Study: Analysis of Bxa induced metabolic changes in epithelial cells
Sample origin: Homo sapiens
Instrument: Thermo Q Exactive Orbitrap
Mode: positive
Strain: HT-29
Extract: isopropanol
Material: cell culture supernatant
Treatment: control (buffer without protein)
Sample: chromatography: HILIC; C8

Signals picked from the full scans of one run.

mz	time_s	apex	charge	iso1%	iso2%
553.120	485	2.9e4	-	-	-
370.058	485	2.9e4	-	-	-
246.145	485	2.4e4	-	-	-
621.107	485	2.3e4	-	-	-
540.067	485	2.3e4	-	-	-
424.030	485	2.2e4	-	-	-
415.058	485	2.0e4	-	-	-
400.068	485	2.0e4	-	-	-
427.079	486	1.3e5	1	14	-
472.080	486	7.0e4	-	-	-
443.053	486	6.3e4	-	-	-
327.015	486	5.2e4	-	-	-
470.121	486	4.6e4	-	-	-
624.157	486	3.8e4	-	-	-
302.070	486	3.2e4	-	-	-
611.104	486	2.7e4	-	-	-
495.067	486	2.7e4	-	-	-
345.076	486	2.6e4	-	-	-
342.989	486	2.6e4	-	-	-
275.002	486	2.2e4	-	-	-
438.379	486	2.1e4	-	-	-
222.988	486	7.3e4	-	-	-
595.130	486	7.2e4	-	-	-
500.132	486	5.4e4	-	-	-
259.028	486	5.4e4	-	-	-
76.076	486	3.6e4	-	-	-
513.127	486	3.5e4	-	-	-
332.081	486	2.7e4	-	-	-
535.130	487	2.0e5	2	36	-
443.118	487	1.7e5	-	-	-
619.156	487	1.6e5	1	17	-
703.181	487	8.3e4	2	57	-
619.657	487	5.5e4	2	49	-
451.104	487	5.4e4	2	39	-
443.619	487	4.6e4	-	-	-
391.040	487	4.1e4	1	11	15
559.091	487	3.0e4	-	-	-
543.619	487	2.4e4	-	-	-
167.022	487	1.3e5	-	-	-
711.168	487	9.5e4	1	25	-
